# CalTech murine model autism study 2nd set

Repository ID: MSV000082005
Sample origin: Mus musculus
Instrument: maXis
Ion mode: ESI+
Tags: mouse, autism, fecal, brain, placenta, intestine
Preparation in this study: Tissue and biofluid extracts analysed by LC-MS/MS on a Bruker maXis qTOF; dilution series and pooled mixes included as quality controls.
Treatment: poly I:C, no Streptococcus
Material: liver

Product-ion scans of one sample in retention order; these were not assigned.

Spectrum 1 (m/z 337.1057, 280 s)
#m/z (Th)|intensity
131.001|55
150.066|67
151.007|67
166.086|107
169.009|91
174.030|55
177.010|88
179.090|46
184.992|49
187.007|88
194.061|97
210.085|67
213.112|49
228.070|55
229.082|58
233.153|64
234.079|67
236.053|67
236.091|61
239.045|49
239.137|67
247.178|58
255.127|58
259.164|76
269.304|73
274.141|67
299.200|64
301.125|125
305.119|73
306.131|55
318.116|88
319.142|110
320.110|91
331.137|76
335.272|91
337.107|999

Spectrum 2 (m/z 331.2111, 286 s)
#m/z (Th)|intensity
140.068|58
141.068|69
149.061|79
159.089|161
170.067|50
171.115|63
172.109|69
173.080|74
177.089|92
184.087|208
185.076|132
193.046|69
203.022|53
213.052|61
214.060|53
214.127|50
215.110|55
218.149|53
230.098|55
239.081|82
240.072|55
251.086|66
267.273|63
275.004|82
285.041|63
286.109|87
295.991|74
309.120|53
311.100|58
311.161|63
316.099|69
329.055|55
329.131|496
329.194|287
329.370|55
331.208|999

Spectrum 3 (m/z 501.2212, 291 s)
#m/z (Th)|intensity
107.083|122
126.017|198
142.091|129
162.031|106
169.101|175
185.133|122
194.116|156
199.996|122
211.145|106
213.169|140
241.087|110
244.099|175
253.068|118
262.108|999
263.109|254
297.075|110
308.010|106
319.250|133
337.235|190
337.258|179
340.161|205
340.259|110
343.180|133
367.159|167
370.133|190
430.812|137
436.102|129
454.176|129
462.273|744
463.230|114
463.276|296
480.279|684
481.292|524
482.268|122
491.866|144
498.699|114

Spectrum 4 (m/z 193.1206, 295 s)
#m/z (Th)|intensity
134.061|53
135.854|53
149.012|63
151.051|66
170.005|38
193.122|999

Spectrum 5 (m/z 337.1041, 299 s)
#m/z (Th)|intensity
151.191|41
160.066|56
163.119|65
166.016|48
182.087|46
182.991|63
187.027|39
217.083|41
226.031|36
228.106|51
231.116|80
231.927|70
232.077|104
239.050|29
243.766|44
248.150|85
252.017|70
263.064|41
264.125|41
267.094|41
274.144|90
277.008|27
299.186|34
316.110|60
319.112|39
321.265|46
331.005|46
335.085|41
335.177|39
337.108|999

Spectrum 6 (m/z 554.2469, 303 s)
#m/z (Th)|intensity
111.043|44
163.975|18
217.157|17
232.130|22
235.995|17
238.004|17
305.126|20
329.111|17
337.258|18
354.098|35
377.277|20
381.205|19
389.120|18
391.208|35
392.129|25
410.163|24
419.175|17
428.282|26
429.239|19
442.076|17
455.283|19
485.311|20
498.190|20
500.207|49
506.223|33
508.268|28
518.230|159
519.223|27
520.225|37
536.239|159
537.233|92
538.234|58
540.026|21
552.249|28
552.678|20
554.248|999

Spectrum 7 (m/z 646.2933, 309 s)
#m/z (Th)|intensity
238.077|51
243.172|55
328.206|61
400.712|54
425.672|54
428.244|49
516.207|112
531.221|54
534.220|155
535.213|52
536.238|344
537.254|65
546.255|57
552.151|74
552.233|999
553.231|272
554.246|919
554.758|82
555.246|214
556.241|73
570.247|237
571.241|183
572.251|247
573.264|80
574.250|52
588.254|79
593.269|51
599.249|63
610.231|51
639.513|57
640.933|61
642.809|54
643.281|71
644.282|365
644.353|57
646.291|275

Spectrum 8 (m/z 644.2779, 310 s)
#m/z (Th)|intensity
131.985|22
341.100|23
413.246|30
463.171|23
482.223|23
499.282|28
514.287|21
516.207|50
516.277|20
517.229|21
522.226|21
525.745|28
534.224|118
535.190|27
535.226|37
536.230|63
537.194|20
552.230|999
552.731|35
553.238|250
554.227|102
554.298|22
555.237|51
561.729|23
570.243|368
571.241|92
572.203|21
572.257|46
588.241|61
589.258|40
593.259|25
598.756|28
642.227|36
644.274|284

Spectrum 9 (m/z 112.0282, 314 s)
#m/z (Th)|intensity
88.023|70
89.002|75
93.021|272
99.019|142
112.028|999

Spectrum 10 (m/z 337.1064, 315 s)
#m/z (Th)|intensity
85.063|53
107.086|53
137.102|40
151.004|64
153.125|58
171.114|67
181.143|71
184.074|71
191.144|82
216.031|55
217.099|47
222.096|53
239.054|58
248.044|53
260.046|62
263.289|47
273.983|67
275.197|47
276.946|47
285.097|62
290.894|38
299.160|49
308.093|40
312.847|60
313.158|71
318.178|53
318.282|53
319.068|42
320.152|53
322.142|62
333.967|51
334.820|60
334.860|44
335.183|53
335.213|120
337.107|999

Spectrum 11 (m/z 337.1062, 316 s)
#m/z (Th)|intensity
109.100|101
125.061|129
126.027|94
138.093|84
149.013|115
149.060|80
151.008|84
165.096|80
169.015|122
173.013|56
173.137|66
182.116|59
195.122|70
214.086|63
217.086|59
218.126|59
244.978|49
263.003|94
265.069|70
281.173|63
291.158|73
291.191|59
293.098|63
295.138|84
301.182|77
317.115|63
320.235|80
322.111|94
335.096|87
335.147|49
335.224|80
337.104|999

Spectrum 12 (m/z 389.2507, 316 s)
#m/z (Th)|intensity
121.030|49
129.056|68
131.001|39
136.072|55
148.117|35
149.024|35
157.100|37
159.084|49
166.138|74
173.065|41
175.099|27
201.033|33
205.131|59
220.105|33
225.150|41
243.142|27
247.054|33
266.187|37
285.006|29
301.151|39
316.155|41
327.909|53
346.101|57
349.044|41
351.124|35
364.127|57
370.215|43
370.303|37
371.179|82
372.203|47
372.911|29
387.233|74
389.251|999

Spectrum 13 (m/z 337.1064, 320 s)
#m/z (Th)|intensity
90.063|61
112.989|29
124.081|42
125.096|46
141.052|48
142.080|42
159.113|27
172.090|67
182.050|40
207.130|46
208.095|50
221.114|27
227.144|40
246.999|38
249.056|33
252.954|33
261.001|56
281.062|29
291.170|61
296.901|44
306.108|38
320.222|44
335.093|59
335.197|105
337.106|999

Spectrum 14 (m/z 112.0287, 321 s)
#m/z (Th)|intensity
90.945|48
93.022|270
99.019|298
106.015|171
109.019|116
112.029|999

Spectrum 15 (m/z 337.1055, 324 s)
#m/z (Th)|intensity
82.942|52
119.086|126
131.005|91
149.010|94
149.065|105
151.001|182
157.104|77
160.076|91
179.052|189
183.088|84
187.148|77
194.114|63
195.127|136
208.076|140
233.070|70
236.158|101
237.081|108
241.037|56
243.146|63
245.117|70
253.091|49
255.093|63
263.014|157
267.136|77
268.070|70
275.087|98
275.140|108
276.126|304
280.979|80
281.102|77
289.204|101
291.119|77
317.182|91
335.135|63
335.178|70
337.107|999

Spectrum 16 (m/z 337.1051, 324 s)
#m/z (Th)|intensity
95.012|79
109.067|109
133.063|60
134.060|63
138.095|82
151.015|109
169.022|44
176.028|73
185.125|52
195.006|63
203.072|30
209.000|101
216.116|90
235.144|33
245.001|49
251.048|63
253.143|57
263.010|79
263.935|106
269.289|93
275.043|71
276.997|65
284.077|65
291.146|65
311.949|46
317.209|52
319.155|46
320.131|44
320.157|46
335.177|49
335.300|33
335.345|71
337.106|999

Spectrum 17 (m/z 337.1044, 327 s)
#m/z (Th)|intensity
85.064|103
112.992|63
116.066|74
145.064|54
149.003|60
151.092|71
167.029|80
171.069|83
176.061|80
194.124|60
195.018|83
233.079|68
245.064|134
247.047|43
247.093|40
249.153|74
256.057|60
263.035|46
264.013|51
267.102|54
275.175|123
278.096|66
285.000|57
291.025|106
292.216|68
294.065|40
294.928|71
300.012|54
306.012|128
307.155|123
319.145|68
335.180|160
337.105|999

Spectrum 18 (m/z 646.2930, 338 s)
#m/z (Th)|intensity
500.217|48
518.229|53
536.241|100
537.230|25
554.247|999
555.249|294
556.237|83
557.244|24
558.239|29
572.263|40
573.261|31
644.006|28
644.272|21

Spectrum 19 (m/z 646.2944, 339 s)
#m/z (Th)|intensity
235.116|22
351.216|23
500.222|47
501.185|24
518.227|85
536.235|72
537.235|80
545.222|21
552.215|22
553.071|21
554.246|999
555.245|301
556.253|75
557.257|33
558.238|22
563.267|22
564.759|22
572.256|94
573.260|32
598.783|21
626.262|29
639.076|21
644.020|27
646.291|113

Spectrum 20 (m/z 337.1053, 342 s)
#m/z (Th)|intensity
84.957|55
105.069|39
135.116|45
143.082|91
151.005|41
163.120|49
164.908|36
166.090|41
171.119|41
183.101|49
197.121|26
211.191|47
228.063|43
235.055|47
237.172|55
241.161|57
242.031|55
242.053|79
247.040|32
257.071|36
257.150|45
258.158|32
267.004|36
281.016|39
285.068|36
300.204|41
301.206|26
301.280|32
302.079|51
319.187|34
319.225|41
319.287|55
324.977|65
335.218|45
337.110|999

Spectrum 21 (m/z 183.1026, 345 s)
#m/z (Th)|intensity
84.078|88
97.969|70
98.984|99
110.057|35
113.965|50
115.980|85
117.980|120
127.037|263
141.962|70
152.939|73
159.970|134
166.016|73
175.950|35
179.983|67
181.122|58
183.105|999

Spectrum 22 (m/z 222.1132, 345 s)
#m/z (Th)|intensity
83.049|108
106.038|83
112.028|116
112.987|141
117.073|129
121.034|129
133.085|220
138.051|83
139.978|70
148.112|999
149.010|174
149.115|116
160.079|104
163.116|83
165.081|120
166.050|70
176.103|149
177.010|133
177.126|87
182.951|87
186.018|46
186.060|145
190.068|129
194.122|265
195.009|58
195.059|133
196.075|116
203.181|100
204.034|91
204.107|187
222.117|792

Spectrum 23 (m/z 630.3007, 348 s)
#m/z (Th)|intensity
111.037|112
140.067|120
142.086|128
145.897|112
169.019|104
261.081|104
264.019|116
432.002|120
468.063|128
482.905|140
484.661|116
487.671|132
502.221|200
503.151|124
503.221|144
520.242|599
520.626|152
521.242|496
522.253|120
536.232|216
538.255|539
539.262|292
540.662|112
541.970|200
542.383|136
551.410|124
555.255|220
556.263|967
557.277|320
558.260|284
589.305|128
593.018|124
595.324|152
627.763|136
628.291|208
630.299|999

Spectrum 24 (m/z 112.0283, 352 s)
#m/z (Th)|intensity
75.009|290
84.014|427
93.021|999
97.010|465
99.019|458
106.013|229
112.026|534

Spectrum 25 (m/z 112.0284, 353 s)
#m/z (Th)|intensity
84.014|142
88.999|55
93.019|495
97.007|64
97.029|266
112.028|999

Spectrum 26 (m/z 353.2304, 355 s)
#m/z (Th)|intensity
85.063|51
90.975|53
112.992|64
123.055|33
149.058|40
155.085|60
162.988|46
167.026|37
169.101|44
173.074|42
189.051|33
193.984|42
194.117|53
198.039|26
205.044|53
207.004|40
215.080|35
220.966|42
225.024|37
231.111|73
258.120|68
263.038|88
265.113|53
270.198|66
271.066|42
271.210|44
305.061|95
305.142|57
306.066|62
308.218|44
309.947|46
310.098|75
326.084|57
333.228|55
351.222|225
353.233|999

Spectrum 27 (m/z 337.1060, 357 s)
#m/z (Th)|intensity
100.990|48
123.121|50
133.105|68
148.035|72
149.016|41
162.067|52
163.135|41
175.099|58
176.076|52
177.132|62
200.217|48
202.011|48
210.096|43
215.004|60
218.109|46
246.995|66
248.127|66
257.986|54
263.006|48
265.024|54
271.092|33
276.134|58
278.030|114
281.138|52
281.190|43
293.077|29
297.038|50
300.202|25
308.030|64
317.219|48
320.152|41
329.240|64
337.102|999

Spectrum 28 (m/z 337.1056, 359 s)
#m/z (Th)|intensity
105.070|89
118.069|79
131.001|69
143.148|59
147.120|59
149.089|43
151.005|63
151.096|82
165.070|63
171.113|79
173.134|69
175.154|99
179.142|59
183.118|79
211.096|63
232.934|66
246.919|79
250.105|69
261.988|73
262.937|59
263.019|191
264.009|79
294.137|79
307.204|59
310.107|56
335.187|66
337.106|999

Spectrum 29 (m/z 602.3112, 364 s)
#m/z (Th)|intensity
110.069|63
125.095|190
161.044|57
162.021|112
170.029|59
178.128|72
179.053|293
183.088|82
189.116|135
215.057|84
224.110|67
245.061|72
251.075|65
253.009|67
277.223|116
288.062|59
295.223|65
296.222|61
308.086|82
403.129|74
441.281|65
455.263|139
460.993|63
462.233|59
471.280|74
472.247|57
473.267|282
492.730|57
498.664|57
508.077|59
534.548|70
582.315|74
585.209|57
590.694|89
600.321|72
602.313|999

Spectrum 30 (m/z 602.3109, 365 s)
#m/z (Th)|intensity
93.024|77
101.059|61
122.094|75
125.096|105
133.105|70
144.012|61
162.024|123
171.102|75
173.062|88
179.049|493
233.058|79
242.122|61
243.060|57
277.218|79
278.091|75
278.218|77
285.126|70
295.216|92
296.248|68
303.141|64
308.088|206
340.961|59
341.126|59
410.032|59
432.675|64
455.210|59
455.262|112
460.281|59
464.317|70
473.135|59
473.264|129
481.274|59
501.198|59
521.243|138
600.308|70
602.309|999
